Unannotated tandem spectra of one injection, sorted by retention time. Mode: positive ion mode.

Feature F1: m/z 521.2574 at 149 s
163.054 23
167.067 65
181.094 18
209.153 24
213.107 19
223.039 28
223.088 25
235.100 28
247.164 18
261.075 18
261.109 22
265.104 26
267.154 79
280.124 20
281.149 48
282.137 26
283.149 82
287.073 24
288.986 19
295.109 25
299.117 21
317.144 26
323.181 24
337.106 140
347.107 22
448.182 21
519.292 20
521.258 999

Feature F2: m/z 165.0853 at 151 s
95.047 36
119.003 83
123.036 52
123.076 42
125.094 58
137.042 48
139.051 60
145.049 32
147.078 91
149.092 44
151.049 66
162.052 83
162.080 54
165.086 999

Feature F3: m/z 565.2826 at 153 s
181.045 53
195.098 21
241.125 19
249.071 32
251.075 19
251.123 37
253.133 27
267.157 95
277.064 28
283.150 36
293.132 29
307.150 30
321.128 54
323.106 27
323.144 98
324.156 31
325.159 22
337.102 227
338.106 55
351.179 27
365.132 50
367.173 18
476.694 20
526.747 21
563.135 234
563.233 22
563.275 24
565.281 999

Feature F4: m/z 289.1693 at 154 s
85.033 476
111.074 292
118.082 469
155.065 211
156.134 469
157.096 360
160.094 326
171.099 224
189.116 618
193.122 353
196.134 503
197.136 231
199.113 360
200.083 428
210.086 231
211.137 435
217.123 435
218.125 333
226.179 306
235.134 360
239.138 245
244.189 999
253.160 374
254.177 245
257.135 245
271.090 258
272.180 353
287.232 245

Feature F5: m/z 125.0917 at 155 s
81.062 102
84.954 40
95.080 58
97.094 96
107.080 146
108.085 44
121.036 56
125.092 999

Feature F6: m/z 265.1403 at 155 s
91.049 39
119.079 40
149.062 47
162.063 42
165.149 39
171.053 80
174.066 46
184.178 44
187.074 66
187.115 40
188.091 42
202.122 39
203.067 67
204.076 64
205.082 42
207.081 58
208.106 47
217.085 63
219.018 47
219.100 74
221.170 43
231.101 60
234.878 38
236.981 46
249.108 826
249.148 51
250.112 99
265.138 999

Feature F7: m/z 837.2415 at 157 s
156.008 183
249.111 104
267.121 43
285.019 999
286.023 156
287.016 359
288.019 42

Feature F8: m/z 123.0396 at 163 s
79.048 434
90.941 71
105.029 103
123.039 999

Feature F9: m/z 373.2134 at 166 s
87.038 83
89.053 999
124.078 135
132.092 79
133.082 366
137.089 107
144.072 449
149.057 101
166.086 680
171.103 85
177.108 548
188.101 451
191.138 172
192.141 101
193.157 129
197.116 79
209.160 77
210.114 297
211.167 277
221.137 131
232.124 115
275.172 85
280.154 99
283.172 172
303.141 91
313.165 83
344.051 89
373.214 123

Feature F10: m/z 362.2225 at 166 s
80.048 330
89.053 999
90.057 86
91.058 57
102.064 293
124.076 229
124.094 87
133.082 891
137.058 67
141.056 54
142.086 83
146.090 255
151.069 48
155.095 441
161.115 55
163.070 62
168.106 143
177.108 747
184.055 45
194.060 54
199.129 263
212.132 48
221.136 321
229.097 48
243.098 65
282.211 50
317.138 71
326.243 46

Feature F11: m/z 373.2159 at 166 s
89.054 26
95.081 22
109.095 69
119.082 37
121.095 27
133.094 58
135.113 196
137.091 54
144.074 35
151.109 21
151.146 30
175.146 154
177.107 24
193.155 288
194.159 37
211.167 999
212.171 108
215.093 21
221.136 20

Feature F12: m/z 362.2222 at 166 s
79.049 87
80.049 224
87.041 128
89.054 996
109.096 96
121.026 96
124.078 276
133.083 999
152.028 96
155.030 96
155.097 282
163.073 366
173.050 96
177.106 479
188.083 96
221.134 212
222.139 102
243.101 93
243.148 180
266.135 99
268.093 90
283.160 96
289.185 136
291.128 119
325.210 93
344.217 110
345.125 119
360.172 192

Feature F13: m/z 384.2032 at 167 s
80.047 90
89.053 207
102.063 59
114.096 35
131.063 38
133.081 371
137.016 31
140.108 39
146.087 36
155.094 238
159.115 29
177.111 210
192.115 33
199.122 50
201.112 33
221.138 59
223.124 30
268.079 29
323.181 34
349.200 50
365.189 38
368.190 29
381.201 35
381.673 39
381.699 51
382.147 49
382.206 75
384.205 999

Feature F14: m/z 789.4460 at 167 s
133.081 5
201.130 5
265.143 5
281.152 9
317.174 6
429.181 7
498.206 6
501.205 7
599.273 55
600.274 17
603.210 16
768.470 7
785.493 13
786.498 11
789.446 999

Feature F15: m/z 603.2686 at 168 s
227.058 69
245.068 111
263.078 99
415.164 999
416.168 190
417.168 38
433.179 29

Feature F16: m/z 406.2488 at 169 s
80.048 96
87.038 58
89.053 699
102.062 153
111.071 27
124.077 243
131.066 37
133.082 999
134.085 49
142.087 35
146.091 210
155.096 384
164.100 79
168.105 33
175.094 26
177.109 694
178.113 28
199.124 154
218.080 24
219.119 33
221.138 216
243.149 33
265.162 35
283.173 27
309.189 28
353.219 25
371.230 33
403.713 38

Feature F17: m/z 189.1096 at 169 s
83.038 37
83.078 67
97.094 149
98.098 43
99.073 91
105.063 48
107.081 147
108.079 35
124.039 37
125.092 651
126.094 37
127.128 48
133.062 35
135.076 132
143.084 60
144.076 71
151.051 60
153.090 71
161.087 33
165.030 47
171.100 653
189.109 999

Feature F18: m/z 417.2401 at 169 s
87.038 63
89.054 985
102.063 65
124.078 78
133.082 999
144.073 632
145.078 50
166.087 939
167.067 54
173.068 55
175.091 51
177.109 540
188.100 499
199.089 50
209.115 47
210.114 419
221.136 200
232.126 209
245.070 140
254.137 69
261.134 58
263.078 97
265.100 51
265.162 58
309.181 54
373.146 58
415.163 221
417.240 145

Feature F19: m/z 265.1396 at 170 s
139.069 8
139.104 7
145.094 5
153.087 10
159.125 6
180.091 10
185.114 5
203.145 7
207.097 8
207.135 6
209.113 58
231.136 7
243.071 5
247.139 6
249.149 38
250.146 6
253.036 6
263.125 15
265.140 999

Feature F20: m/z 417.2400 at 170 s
89.053 999
111.059 100
117.086 91
131.065 132
133.083 938
134.084 88
144.073 583
166.087 911
167.071 88
168.106 90
175.092 102
177.110 458
178.114 93
188.100 790
199.125 116
210.116 306
211.119 84
221.134 330
232.127 276
245.065 82
258.087 99
265.168 116
283.179 129
375.195 82
415.142 161
415.195 152
415.240 160
417.245 82

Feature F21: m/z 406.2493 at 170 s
80.049 169
87.037 96
89.053 722
102.061 199
111.071 52
117.086 69
124.075 184
133.081 999
134.084 74
142.095 75
146.088 153
149.052 68
155.095 233
164.103 73
168.100 71
177.109 577
181.049 55
199.123 290
221.137 75
233.077 54
258.085 52
265.165 119
283.143 53
321.172 53
386.212 54
403.714 49
404.226 68
404.253 49

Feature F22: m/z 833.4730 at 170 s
125.057 12
151.030 12
157.097 12
213.125 14
249.112 15
256.144 12
301.177 12
307.159 14
323.198 13
343.211 14
354.200 13
355.197 12
355.225 14
393.195 16
425.231 16
463.261 14
479.309 11
499.198 19
500.193 17
642.884 12
666.390 11
677.830 12
725.820 12
781.021 13
814.657 14
829.513 35
831.232 24
833.472 999

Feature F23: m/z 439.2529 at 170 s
87.037 68
89.054 999
90.057 40
102.062 69
122.059 61
124.075 47
133.082 863
134.086 59
144.073 659
146.091 44
155.095 133
166.088 964
168.104 45
175.093 54
177.109 539
178.111 40
188.100 748
199.124 79
210.113 395
221.137 201
232.127 310
254.141 170
265.167 93
276.153 37
283.175 52
428.265 51
437.252 189
439.252 266

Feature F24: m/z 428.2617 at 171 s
80.047 88
87.038 100
89.053 677
90.057 39
102.063 165
111.067 25
124.076 327
133.081 999
134.085 45
146.090 119
155.096 298
164.101 25
168.103 38
175.094 74
177.077 24
177.110 649
178.112 25
199.124 214
219.126 21
221.137 151
243.150 81
244.154 27
265.159 34
283.174 22
425.223 26
425.726 48
426.220 33
426.257 30

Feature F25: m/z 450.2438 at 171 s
89.054 20
133.084 16
144.073 14
166.087 21
188.101 18
210.115 9
221.133 6
254.140 11
276.160 8
439.253 14
439.754 6
446.113 5
447.235 37
447.738 72
448.233 23
450.244 999

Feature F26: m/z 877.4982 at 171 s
89.050 6
131.083 5
133.081 10
161.096 5
193.119 7
201.129 8
325.209 6
337.102 5
341.232 5
347.133 7
351.205 7
353.193 8
356.213 6
371.162 6
397.218 5
467.235 6
549.156 6
588.377 6
676.394 6
723.193 7
764.806 6
810.215 8
839.798 5
856.509 7
873.544 22
874.549 7
875.555 5
877.497 999

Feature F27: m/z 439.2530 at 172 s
89.053 954
107.064 77
124.076 108
131.064 108
133.082 889
144.072 564
145.046 82
151.071 73
155.097 132
166.087 999
175.087 85
177.110 500
178.114 105
181.043 122
188.100 405
199.124 157
210.118 168
215.134 78
221.136 108
237.112 75
249.065 107
254.136 82
263.123 83
265.143 148
381.162 93
423.205 78
437.171 157
437.251 589

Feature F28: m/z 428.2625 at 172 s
87.040 124
89.053 999
102.062 320
124.076 293
131.065 90
133.082 911
134.083 99
137.057 94
146.090 288
155.096 324
164.101 122
168.104 274
173.065 92
177.108 522
193.119 83
199.117 128
209.113 97
221.136 319
223.142 79
232.071 275
243.147 164
252.116 92
271.120 83
393.227 79
395.235 128
426.226 126
426.248 99
428.268 108

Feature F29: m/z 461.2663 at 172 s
87.039 58
89.054 847
102.059 46
124.076 65
131.068 79
133.081 999
134.088 40
144.074 608
146.091 71
155.095 120
166.086 917
177.109 503
178.116 57
188.101 587
189.105 46
199.122 70
210.116 208
211.116 37
221.135 252
232.129 200
243.150 78
254.141 243
265.160 59
276.155 62
283.177 52
309.195 49
450.275 58
461.266 70

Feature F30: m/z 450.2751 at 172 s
80.050 96
87.040 121
89.053 685
95.045 29
102.064 193
107.064 57
111.068 52
120.071 48
124.076 221
133.081 999
134.090 77
142.086 31
146.090 151
155.096 396
164.101 36
168.105 34
175.090 75
177.109 653
178.118 49
199.122 172
221.137 256
243.149 107
265.139 49
265.170 44
309.202 33
447.239 39
447.728 60
448.233 47

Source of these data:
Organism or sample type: Homo sapiens
Acquired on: maXis
Sample: material: skin; clinical group: healthy
Project: DrugMetabolism
Keywords: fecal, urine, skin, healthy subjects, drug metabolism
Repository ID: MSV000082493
